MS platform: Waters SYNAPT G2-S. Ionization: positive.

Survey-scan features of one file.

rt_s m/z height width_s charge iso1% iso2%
321 104.992 1.8e5 7 1 2 -
321 597.008 1.1e5 7 1 11 3
321 579.998 6.6e4 4 1 10 6
321 169.985 4.9e4 5 1 4 3
321 333.990 4.9e4 5 1 6 5
321 497.995 2.8e4 4 1 10 6
321 826.005 2.6e4 4 1 17 -
321 351.000 2.6e4 7 1 9 -
321 662.001 2.2e4 5 1 15 -
321 744.003 2.1e4 5 1 17 9
321 251.988 2.0e4 5 - - -
321 415.993 9.7e3 5 - - -
321 834.510 4.8e3 4 - - -
321 398.983 3.8e3 4 - - -
321 562.989 3.4e3 3 - - -
321 726.994 2.6e3 3 - - -
321 793.507 2.4e3 4 - - -
321 480.986 2.1e3 5 - - -
322 843.015 1.6e5 7 1 16 4
322 679.010 1.3e5 7 1 12 3
322 761.012 1.3e5 7 1 15 3
322 802.013 6.4e3 4 1 18 -
322 843.516 4.5e3 4 - - -
322 802.515 3.0e3 4 - - -
322 636.971 2.5e3 7 - - -
322 718.976 2.4e3 6 - - -
323 784.974 8.0e3 8 1 18 -
323 702.970 6.7e3 8 - - -
323 620.969 6.4e3 9 - - -
323 292.958 4.5e3 9 - - -
323 538.966 4.1e3 9 1 16 -
323 456.964 2.6e3 8 - - -
323 448.976 2.1e3 9 - - -
323 690.990 1.8e3 7 1 17 -
323 374.961 1.7e3 8 - - -
325 450.169 1.0e4 6 1 20 -
325 128.953 5.8e3 10 - - -
325 185.029 3.1e3 5 - - -
325 532.171 2.5e3 5 - - -
325 472.150 2.2e3 5 - - -
326 428.187 1.9e4 6 1 21 4
326 226.143 6.9e3 5 1 15 -
327 277.088 2.4e3 5 1 9 -
328 248.148 3.5e3 5 1 14 -
330 141.066 3.2e3 6 - - -
333 325.138 1.7e3 4 1 30 -
336 204.133 1.8e4 7 1 8 1
336 176.127 1.7e3 5 - - -
337 411.160 1.8e3 5 1 27 -
339 277.088 3.6e3 6 - - -
339 303.070 2.9e3 6 - - -
339 293.062 2.3e3 5 - - -
341 127.039 1.4e4 6 1 7 -
341 325.051 8.0e3 6 1 15 -
341 363.007 4.4e3 6 - - -
341 347.033 4.4e3 6 1 15 -
341 149.021 2.5e3 6 - - -
341 341.024 1.7e3 7 - - -
342 123.055 8.6e3 6 1 6 -
342 141.066 3.0e3 6 - - -
342 201.073 1.7e3 6 - - -
343 311.159 3.4e4 5 1 14 2
344 270.180 6.4e3 5 1 16 -
344 285.154 3.7e3 5 1 11 -
345 240.122 1.4e4 5 1 14 -
345 132.102 2.6e3 5 - - -
345 246.133 1.9e3 5 1 10 -
346 705.379 2.0e3 5 1 35 12
349 211.068 2.0e4 5 1 8 1
349 304.164 3.6e3 5 1 21 -
349 233.050 2.9e3 5 - - -
350 245.160 1.3e4 5 1 10 2
350 130.050 4.9e3 5 - - -
350 194.042 2.2e3 5 - - -
350 249.024 2.0e3 5 - - -
351 486.501 1.9e3 159 - - -
352 198.087 1.2e4 4 1 8 -
352 110.071 5.0e3 4 - - -
352 152.081 3.5e3 4 - - -
352 156.076 3.0e3 4 - - -
352 180.076 1.8e3 4 - - -
355 143.081 1.9e5 6 1 6 -
355 165.063 8.5e3 6 1 8 -
355 101.071 3.3e3 6 - - -
357 207.112 1.5e4 6 1 12 -
357 281.148 3.8e3 6 1 20 -
358 160.108 1.0e4 5 1 8 -
358 460.311 9.2e3 5 1 23 -
360 398.023 1.9e3 6 - - -
361 338.086 8.8e4 4 1 14 2
361 162.055 3.3e4 4 1 8 -
361 285.155 9.5e3 4 1 16 -
361 360.068 5.6e3 5 1 16 -
361 376.041 4.6e3 5 1 18 -
361 184.036 3.7e3 4 1 16 -
361 200.011 2.0e3 4 - - -
362 240.095 5.5e3 4 1 10 -
362 256.069 2.4e3 4 - - -
363 223.107 6.7e4 4 1 12 -
363 759.218 2.1e3 28 - - -
365 155.081 3.2e3 4 - - -
366 271.139 9.6e4 4 1 11 1
366 215.138 6.7e3 5 1 10 -
366 541.782 6.5e3 4 2 58 -
366 190.118 4.6e3 6 - - -
366 293.121 4.2e3 5 1 14 -
366 365.217 3.9e3 5 1 25 -
366 309.095 3.6e3 4 - - -
366 229.129 3.0e3 4 - - -
366 253.129 2.1e3 4 - - -
366 113.023 2.1e3 5 - - -
366 166.097 1.8e3 5 - - -
369 283.139 4.3e3 5 1 13 -
369 334.175 2.5e3 7 1 24 -
370 261.123 2.5e3 6 1 14 -
370 832.236 2.2e3 48 - - -
371 759.220 2.4e3 20 - - -
373 241.154 4.2e3 22 - - -
373 216.097 2.5e3 4 - - -
373 334.337 2.1e3 413 - - -
374 229.154 9.4e3 21 1 14 -
374 224.091 5.6e3 5 - - -
374 458.470 2.8e3 294 - - -
375 241.129 1.7e4 6 1 11 2
375 344.242 4.7e3 4 - - -
375 297.144 4.4e3 6 1 17 -
375 269.123 3.7e3 4 - - -
375 265.154 2.3e3 5 - - -
376 361.364 1.1e4 405 - - -
376 251.138 1.7e3 5 - - -
379 162.112 3.9e5 6 1 6 1
379 103.039 1.9e4 6 1 5 -
379 102.091 5.4e3 6 - - -
381 132.077 4.6e4 5 1 5 -
382 203.139 1.9e3 5 - - -
384 168.065 1.7e3 4 - - -
385 332.330 7.4e4 415 1 22 -
385 360.361 4.2e4 292 - - -
385 514.532 3.0e3 210 1 40 -
387 319.135 1.2e4 5 1 11 -
387 335.109 8.3e3 5 1 14 10
387 189.086 2.2e3 5 - - -
389 290.149 4.9e3 5 1 19 -
390 144.102 4.9e3 5 1 7 -
390 190.143 1.7e3 7 1 16 -
392 319.125 3.7e3 5 1 15 -
393 297.143 5.8e5 6 1 12 1
393 192.101 1.1e4 6 1 12 -
393 253.154 4.6e3 6 1 17 -
393 255.133 4.5e3 6 1 13 -
393 118.061 2.5e3 5 - - -
393 194.117 1.9e3 6 - - -
393 335.099 1.8e3 5 1 25 -
394 190.118 3.1e3 5 - - -
394 210.112 2.1e3 7 1 16 -
396 344.206 5.8e3 5 1 16 -
397 146.092 5.7e4 5 1 5 1
397 128.082 3.4e3 5 - - -
397 104.070 2.0e3 6 - - -
399 129.066 2.5e3 6 1 8 -
400 316.210 5.1e3 4 1 20 -
400 346.221 3.5e3 5 1 22 -
400 273.107 1.9e3 4 - - -
401 365.104 1.9e4 6 1 11 -
401 381.078 1.0e4 6 1 15 9
401 156.102 2.3e3 5 - - -
402 226.107 1.5e4 6 1 11 -
402 176.103 1.1e4 7 1 8 -
405 229.154 1.1e5 6 1 10 1
407 338.086 3.2e3 4 - - -
408 301.150 1.4e4 4 1 14 -
408 244.128 2.9e3 4 - - -
409 284.171 6.7e3 4 1 14 -
409 311.159 2.0e3 6 1 18 -
410 295.128 8.2e3 4 1 15 -
410 313.138 6.7e3 4 1 15 -
410 219.047 2.1e3 5 - - -
410 210.112 1.7e3 6 1 16 -
411 448.059 6.6e3 4 - - -
411 154.050 4.9e3 5 - - -
411 432.085 3.2e3 4 1 27 -
411 241.154 3.1e3 11 1 15 -
411 410.103 2.4e3 4 - - -
411 335.072 2.1e3 4 - - -
412 231.170 2.3e4 4 1 13 1
413 160.108 1.7e4 4 1 6 -
413 307.077 2.3e3 5 - - -
413 101.060 2.1e3 4 - - -
414 217.129 8.3e4 5 1 8 1
414 200.103 4.3e3 5 1 11 -
414 158.081 3.8e3 6 - - -
414 157.097 2.2e3 5 - - -
415 127.050 6.9e3 4 - - -
415 259.092 3.9e3 4 - - -
415 295.164 1.9e3 5 - - -
418 458.295 5.0e3 8 1 24 -
418 171.113 4.8e3 6 - - -
419 146.117 2.4e4 5 1 8 -
419 526.173 1.8e3 6 - - -
420 281.148 2.9e3 5 1 21 -
421 519.113 2.4e3 4 1 26 -
422 176.128 7.6e3 6 1 7 -
422 535.087 2.6e3 5 - - -
422 475.124 1.9e3 5 - - -
424 288.227 5.1e3 6 1 13 -
426 350.100 3.4e3 4 - - -
426 488.268 3.1e3 4 - - -
426 453.142 2.3e3 4 - - -
426 497.131 2.0e3 4 1 31 -
426 203.138 1.9e3 5 - - -
426 275.068 1.9e3 4 1 14 -
427 362.216 5.9e3 4 1 17 -
429 160.133 9.8e4 5 1 8 1
429 101.060 8.2e3 5 1 5 -
429 281.148 4.1e3 5 1 18 -
430 252.143 2.3e3 5 - - -
430 340.185 2.2e3 6 - - -
432 294.144 7.0e3 4 1 14 -
432 326.169 1.7e3 5 1 13 -
434 259.164 5.5e3 5 - - -
434 576.339 4.4e3 6 2 71 -
435 297.143 1.2e4 13 1 17 4
435 170.092 1.1e4 7 1 8 -
436 217.154 3.0e4 5 1 9 1
436 126.055 2.7e3 6 1 6 -
436 302.086 1.7e3 7 - - -
437 258.109 8.0e3 5 1 9 -
437 104.107 4.0e3 5 - - -
437 296.065 2.0e3 6 - - -
438 317.159 3.4e3 6 1 18 -
439 168.065 4.5e3 5 1 6 -
439 233.149 3.1e3 5 1 13 -
439 266.159 2.0e3 7 - - -
442 189.123 2.7e4 4 1 9 -
442 129.102 9.6e3 4 1 7 -
442 229.118 4.6e3 6 1 14 -
442 124.087 3.1e3 15 1 7 -
442 130.086 2.6e3 4 - - -
442 171.112 2.0e3 4 - - -
443 281.148 1.3e4 4 1 16 -
443 274.091 2.2e3 7 1 15 -
444 316.174 3.2e3 5 1 23 -
445 311.159 3.2e3 4 - - -
445 393.167 2.8e3 4 - - -
446 342.153 9.3e3 4 1 16 -
446 168.076 2.1e3 5 - - -
446 489.277 2.1e3 5 2 66 -
448 130.086 4.0e3 6 1 10 -
448 172.096 3.9e3 6 1 14 -
448 685.395 1.7e3 3 - - -
449 267.133 1.1e6 6 1 11 1
449 533.258 6.4e3 4 1 30 -
449 289.115 4.1e3 4 1 13 -
449 305.088 2.9e3 5 - - -
449 126.091 2.8e3 6 - - -
449 223.143 2.3e3 6 1 24 -
452 266.159 1.7e4 6 1 13 2
452 318.189 1.1e4 5 1 14 -
452 353.133 2.6e3 6 - - -
452 707.217 2.2e3 6 1 18 -
454 365.104 1.9e4 7 1 10 3
454 381.077 1.3e4 8 1 12 9
454 316.174 2.4e3 5 - - -
455 297.143 3.6e4 6 1 15 2
455 126.055 1.7e3 8 - - -
456 625.279 5.2e3 4 - - -
456 124.087 3.3e3 12 1 10 -
456 296.159 2.0e3 5 1 11 -
457 170.092 4.9e3 12 1 12 -
457 357.164 3.9e3 5 - - -
457 759.219 3.4e3 344 - - -
458 182.080 2.3e4 4 1 10 -
458 229.117 1.5e4 6 1 14 1
458 275.159 2.4e3 4 - - -
458 132.065 2.0e3 7 - - -
459 262.127 4.2e3 5 1 16 -
460 229.129 1.9e3 6 - - -
462 196.096 2.9e4 4 1 11 -
462 101.059 1.8e3 4 - - -
463 156.101 3.7e3 5 1 12 -
464 304.174 6.6e4 4 1 12 2
466 422.142 4.9e3 4 - - -
467 392.132 2.2e4 5 1 20 4
467 240.268 2.0e3 410 - - -
468 211.057 1.7e3 5 - - -
470 340.062 1.7e3 4 - - -
471 289.149 8.2e3 3 1 17 -
472 204.097 1.9e3 4 - - -
473 283.041 2.6e3 5 - - -
473 356.179 2.2e3 5 - - -
473 449.116 1.9e3 4 1 39 -
474 422.193 6.7e3 4 1 27 6
474 260.148 1.9e3 4 - - -
475 238.068 2.0e3 5 - - -
476 328.137 4.3e3 5 1 15 -
476 327.093 2.6e3 4 - - -
476 311.120 2.1e3 4 - - -
477 268.078 1.7e3 4 - - -
478 334.184 9.1e3 4 1 12 -
478 229.117 5.7e3 15 - - -
478 266.122 3.4e3 6 - - -
480 382.075 1.8e4 4 1 18 -
480 206.044 8.2e3 4 1 10 -
480 404.057 2.3e3 4 - - -
480 420.031 2.2e3 4 - - -
480 226.068 2.0e3 4 - - -
482 817.426 6.0e3 4 1 48 -
483 248.112 1.0e4 10 1 9 -
484 241.128 1.3e4 5 1 12 -
484 332.168 2.2e3 5 - - -
486 312.104 1.8e3 4 - - -
487 314.122 7.3e3 6 1 18 4
487 286.138 5.8e3 18 1 19 20
487 138.091 2.5e3 6 1 9 -
487 299.109 1.9e3 24 1 21 -
487 255.063 1.7e3 5 - - -
488 212.052 1.5e4 4 1 7 -
488 130.049 3.4e3 7 1 5 -
488 437.237 3.3e3 4 1 30 -
488 413.238 2.9e3 6 1 29 -
488 121.065 2.3e3 4 - - -
489 290.158 4.5e4 5 1 13 -
490 408.178 2.1e3 4 1 22 -
491 461.269 1.7e3 4 - - -
492 342.117 1.8e3 5 - - -
494 689.807 2.2e3 4 2 81 -
495 803.409 3.9e3 3 1 41 -
496 255.133 2.1e4 6 1 12 2
496 210.111 2.1e3 6 - - -
497 276.143 5.9e4 4 1 12 2
497 262.127 1.7e4 5 1 12 -
497 175.071 1.1e4 4 - - -
497 356.132 4.2e3 6 1 17 -
497 157.060 3.7e3 4 1 9 -
497 227.112 2.8e3 4 - - -
497 210.086 1.7e3 4 - - -
500 259.139 1.9e3 6 - - -
502 334.184 2.4e3 5 - - -
503 237.134 2.0e3 3 - - -
505 176.066 4.1e3 4 - - -
507 355.071 2.1e3 4 1 12 -
508 259.128 3.0e3 4 1 10 -
508 178.071 2.0e3 5 - - -
508 686.198 1.9e3 139 - - -
509 453.123 1.6e4 6 1 21 4
509 232.140 4.5e3 4 - - -
511 277.092 2.2e3 5 1 16 -
513 365.172 1.2e4 5 1 15 7
513 306.153 5.8e3 4 - - -
516 467.248 1.1e4 6 1 23 3
516 306.111 6.0e3 6 1 13 -
518 375.051 2.1e3 4 - - -
518 177.039 1.9e3 5 - - -
522 261.143 1.2e4 4 1 14 -
523 377.213 6.3e3 5 2 38 -
523 298.051 4.4e3 5 1 13 13
523 753.420 1.7e3 5 1 32 -
527 750.374 1.3e4 4 1 38 -
527 254.101 1.9e3 24 1 22 -
529 650.842 3.8e3 5 2 71 -
529 808.344 3.1e3 4 1 43 15
529 226.107 1.8e3 38 - - -
531 351.157 3.5e3 7 1 17 -
532 473.174 4.5e3 4 - - -
532 543.129 3.3e3 5 1 22 -
532 527.155 2.5e3 5 1 22 -
534 297.143 2.6e4 36 - - -
535 241.030 2.9e3 7 - - -
535 145.061 1.8e3 5 - - -
537 309.165 3.1e3 7 1 18 -
537 291.154 1.9e3 7 1 16 -
539 172.108 3.8e3 9 1 10 -
539 248.112 1.8e3 3 - - -
544 203.150 8.3e4 8 1 9 1
545 158.129 3.8e3 8 - - -
545 116.071 3.3e3 11 1 8 -
550 758.218 4.4e3 307 - - -
550 760.217 2.8e3 246 - - -
551 707.994 5.3e3 6 1 22 30
551 593.001 3.8e3 6 1 22 22
551 832.237 3.5e3 62 1 78 66
551 822.989 3.3e3 6 1 39 37
551 248.021 2.7e3 6 - - -
551 478.008 2.3e3 6 1 10 -
555 629.819 4.8e3 4 2 55 -
556 594.776 5.4e3 6 2 59 -
559 250.093 2.2e3 7 1 9 -
559 255.133 1.7e3 5 1 11 -
561 203.150 2.2e4 9 1 9 -
561 333.139 3.2e3 4 - - -
562 239.138 1.8e3 8 - - -
564 225.123 3.5e4 6 1 11 1
564 130.086 1.3e4 6 1 7 -
565 751.356 1.7e3 5 2 60 -
567 247.140 2.2e3 6 - - -
568 349.171 2.6e3 4 - - -
568 686.202 1.7e3 13 - - -
569 309.165 3.1e3 9 1 17 -
569 291.154 1.9e3 9 1 17 -
569 219.133 1.7e3 6 1 7 -
